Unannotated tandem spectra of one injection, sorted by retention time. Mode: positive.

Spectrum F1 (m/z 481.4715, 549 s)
(98.9840 1000) / (100.9907 295) / (107.9662 153) / (147.1192 187) / (225.2308 153) / (226.2160 576) / (242.2790 236) / (243.2402 197) / (281.2995 187) / (282.2828 423) / (283.2801 325) / (311.1358 172) / (325.2773 158) / (361.0097 177) / (369.3260 162) / (435.3709 251) / (436.3995 177) / (478.4343 640) / (479.1242 162) / (479.3179 483) / (479.4100 300) / (479.4597 488)

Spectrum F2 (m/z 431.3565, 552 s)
(90.9769 48) / (98.9843 1000) / (109.0908 41) / (137.0587 65) / (151.0723 51) / (167.0722 143) / (174.0662 41) / (174.1036 46) / (180.1084 33) / (193.0845 64) / (234.1646 42) / (235.1384 51) / (287.2003 32) / (362.7777 34) / (403.3534 34) / (413.4089 34) / (415.4058 48) / (428.7602 34) / (429.2833 57) / (429.3199 92) / (429.4177 107) / (431.3501 386)

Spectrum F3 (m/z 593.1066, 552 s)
(117.0908 1000) / (157.1053 125) / (175.1339 168) / (195.8040 182) / (215.1493 268) / (233.1721 347) / (244.1641 477) / (273.1826 133) / (302.2193 130) / (310.3139 127) / (311.2989 127) / (327.3415 271) / (487.3251 146) / (576.5708 190) / (589.5502 135) / (590.0610 165) / (590.4081 138) / (590.5895 122) / (591.3716 173) / (591.4883 152) / (591.5324 144) / (591.5651 165)

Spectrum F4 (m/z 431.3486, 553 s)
(81.0700 44) / (85.1010 36) / (98.9840 1000) / (123.0942 35) / (151.0737 144) / (152.0829 27) / (161.0586 36) / (165.0546 60) / (167.0692 160) / (169.0765 30) / (189.0962 32) / (192.1719 31) / (193.0845 45) / (207.1025 29) / (207.1942 40) / (235.2172 28) / (267.1760 71) / (403.2761 28) / (429.2800 62) / (429.3723 39) / (429.4193 96) / (431.3527 361)

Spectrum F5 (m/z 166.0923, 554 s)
(124.0871 1000) / (125.0701 48) / (125.0911 67) / (148.0901 48) / (150.0745 41)

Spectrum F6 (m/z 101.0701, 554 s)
(100.0740 204) / (100.9873 39) / (101.0475 73) / (101.0709 1000)

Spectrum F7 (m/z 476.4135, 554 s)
(98.9836 1000) / (151.0720 64) / (167.0703 180) / (189.0837 32) / (212.2393 64) / (221.1455 35) / (231.1367 33) / (263.8419 44) / (266.2867 33) / (267.1691 59) / (311.1338 36) / (431.3556 359) / (432.3574 186) / (433.3586 39) / (435.3589 109) / (436.3688 66) / (459.2821 80) / (473.3470 33) / (473.4703 57) / (474.3138 65) / (474.4209 53) / (474.4552 41)

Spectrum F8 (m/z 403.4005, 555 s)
(107.0869 49) / (123.0875 51) / (127.0715 23) / (149.0620 34) / (165.1351 33) / (184.0714 28) / (221.1976 36) / (273.0331 19) / (303.2740 29) / (312.1769 27) / (385.2062 37) / (387.3713 29) / (388.3882 71) / (389.1777 24) / (393.6772 29) / (401.2556 23) / (403.4028 1000)

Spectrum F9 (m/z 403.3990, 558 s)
(81.0113 17) / (122.0898 28) / (123.0727 16) / (123.0927 56) / (128.0420 14) / (133.0849 13) / (135.0872 15) / (149.1120 13) / (151.1225 26) / (173.1017 20) / (207.1849 11) / (247.2180 25) / (276.1391 15) / (334.9933 13) / (344.3871 14) / (356.2289 13) / (376.1425 17) / (388.3846 15) / (401.2954 29) / (401.3330 14) / (401.4073 13) / (403.4048 1000)

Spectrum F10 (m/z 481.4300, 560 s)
(83.0902 140) / (98.9857 552) / (99.0435 128) / (109.0771 117) / (125.0989 136) / (125.1362 140) / (161.0988 163) / (202.1931 124) / (244.2483 124) / (284.3287 249) / (311.1294 136) / (351.2489 132) / (366.3083 159) / (402.4196 128) / (435.3740 136) / (465.3724 405) / (477.4454 117) / (478.4064 167) / (478.4474 790) / (479.1894 128) / (479.3204 1000) / (479.4473 556)

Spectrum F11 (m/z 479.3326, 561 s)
(98.9830 890) / (109.0735 124) / (116.9962 123) / (174.0719 57) / (191.0678 57) / (217.1238 69) / (267.1725 219) / (283.2752 62) / (348.9395 60) / (382.3719 57) / (431.3069 64) / (431.3725 55) / (432.3576 90) / (435.3539 140) / (436.3722 105) / (447.3974 55) / (460.2815 74) / (461.2642 88) / (476.4276 79) / (477.4409 1000) / (477.5060 69) / (479.3264 596)

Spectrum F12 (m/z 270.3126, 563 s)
(85.1015 99) / (100.1077 57) / (148.0899 28) / (196.1065 31) / (230.1398 45) / (237.1022 42) / (251.1658 102) / (252.1579 32) / (270.3152 1000)

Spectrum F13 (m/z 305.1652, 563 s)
(80.9501 926) / (88.0778 682) / (135.1176 390) / (187.0825 609) / (212.2354 1000) / (217.9036 756) / (264.1258 854) / (303.1165 463) / (303.1458 829)

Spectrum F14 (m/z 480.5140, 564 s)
(98.9834 192) / (109.0738 143) / (117.0554 61) / (128.9557 57) / (200.2036 48) / (207.1814 59) / (214.2204 73) / (228.2361 182) / (247.2107 69) / (256.2646 77) / (258.7931 61) / (310.3074 91) / (392.2958 69) / (421.2352 57) / (424.2326 65) / (435.3191 91) / (435.3582 71) / (448.1281 61) / (477.4388 240) / (478.4028 242) / (478.4421 313) / (480.5175 1000)

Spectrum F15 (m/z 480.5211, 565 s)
(83.0828 155) / (98.9819 691) / (109.0746 488) / (119.0787 214) / (124.0831 202) / (149.1284 173) / (175.1497 173) / (227.2244 220) / (228.2738 232) / (232.9068 191) / (256.2610 250) / (311.1151 238) / (311.1327 244) / (311.2855 161) / (435.3744 274) / (436.4861 334) / (441.8259 161) / (459.8633 274) / (465.3759 197) / (477.4319 1000) / (478.4096 316) / (478.4516 870)

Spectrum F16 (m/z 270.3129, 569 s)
(90.0581 75) / (156.0080 39) / (162.1033 65) / (187.0925 33) / (205.1952 45) / (211.0991 39) / (230.2442 75) / (262.2408 63) / (268.2679 63) / (270.3159 1000)

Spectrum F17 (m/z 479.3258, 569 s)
(87.0468 88) / (98.9850 423) / (109.0747 258) / (110.0780 68) / (117.0888 68) / (124.9411 61) / (130.1217 73) / (149.1073 56) / (169.0843 63) / (193.1725 58) / (207.0361 58) / (227.2047 73) / (267.1612 63) / (293.2965 66) / (432.3600 102) / (435.3636 148) / (436.4668 95) / (448.2341 58) / (476.3033 58) / (476.3827 105) / (477.4448 1000) / (479.3241 869)

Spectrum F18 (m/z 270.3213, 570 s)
(131.0601 622) / (155.1033 422) / (164.0707 1000) / (164.0927 778) / (184.8862 622) / (189.1192 622) / (198.1023 733) / (199.1239 511) / (209.1486 756) / (211.0457 356) / (212.0857 467) / (227.2498 645) / (231.1404 400) / (254.1177 422) / (268.1999 800)

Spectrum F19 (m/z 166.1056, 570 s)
(83.0613 54) / (122.0910 48) / (122.9582 28) / (123.0555 37) / (124.0872 1000) / (125.0748 86) / (126.0747 29) / (136.0648 27) / (137.0884 35) / (148.0734 68) / (149.0674 25)

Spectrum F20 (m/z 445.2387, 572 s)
(121.0636 72) / (249.2497 68) / (342.1954 96) / (375.1108 65) / (399.2345 119) / (401.2134 58) / (406.3949 99) / (407.0702 55) / (424.4174 270) / (425.3847 55) / (425.4517 65) / (429.4290 133) / (442.4143 89) / (443.2584 136) / (443.2933 406) / (443.3338 853) / (443.4376 123) / (445.2400 1000)

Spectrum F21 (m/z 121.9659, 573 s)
(83.0600 459) / (93.0680 257) / (121.9637 1000)

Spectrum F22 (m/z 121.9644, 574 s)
(121.9470 217) / (121.9644 1000) / (122.0694 348) / (122.0963 443)

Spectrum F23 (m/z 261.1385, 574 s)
(89.9657 788) / (90.9736 728) / (135.0551 637) / (147.0694 576) / (147.9982 758) / (189.0771 576) / (194.1706 788) / (225.9743 1000) / (229.1429 485) / (243.1820 515) / (245.0958 758) / (259.2885 637)

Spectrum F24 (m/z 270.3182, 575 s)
(85.0999 75) / (156.0141 26) / (184.1097 37) / (212.1194 20) / (228.1586 23) / (253.1775 38) / (268.2572 28) / (270.3159 1000)

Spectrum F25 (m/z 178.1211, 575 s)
(91.0472 103) / (119.0497 213) / (120.0521 53) / (120.0801 83) / (122.0634 133) / (161.0901 77) / (178.1226 1000)

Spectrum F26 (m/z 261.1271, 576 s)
(90.9653 353) / (117.9609 412) / (130.0690 451) / (219.0810 470) / (259.1197 1000)

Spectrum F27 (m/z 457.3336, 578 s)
(80.9459 514) / (90.9750 686) / (127.9192 857) / (146.9140 571) / (188.0195 600) / (188.0439 714) / (254.1477 742) / (303.2987 800) / (313.1069 457) / (333.3011 857) / (337.1893 543) / (339.3027 1000) / (343.7671 742) / (409.1457 543) / (415.2188 457) / (415.2489 943) / (439.4181 600) / (441.4309 714) / (455.3218 514) / (455.4084 600)

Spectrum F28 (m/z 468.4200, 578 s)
(124.0853 44) / (137.0956 47) / (157.1053 47) / (161.1138 47) / (168.0367 41) / (180.1393 58) / (200.1532 50) / (239.1525 63) / (255.2322 43) / (277.1718 44) / (352.8258 44) / (384.3712 50) / (413.3008 44) / (449.3491 46) / (460.2288 62) / (465.4383 287) / (465.5283 50) / (466.3021 47) / (466.4036 121) / (466.4467 188) / (466.5313 605) / (468.4190 1000)

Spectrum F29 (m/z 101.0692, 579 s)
(82.0659 33) / (101.0710 1000)

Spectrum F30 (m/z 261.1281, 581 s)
(90.9760 76) / (167.0090 48) / (175.0619 33) / (218.0831 41) / (218.1481 57) / (221.1520 31) / (245.1546 61) / (259.1144 44) / (259.2863 43) / (261.1301 1000)

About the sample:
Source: Homo sapiens
MS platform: maXis impact HD
Preparation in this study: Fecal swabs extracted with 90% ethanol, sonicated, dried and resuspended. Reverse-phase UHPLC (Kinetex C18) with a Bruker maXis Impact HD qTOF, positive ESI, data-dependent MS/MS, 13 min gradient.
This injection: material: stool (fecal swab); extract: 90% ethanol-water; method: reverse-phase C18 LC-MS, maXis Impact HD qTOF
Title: American Gut Phase 1 - Metabolomics
Accession: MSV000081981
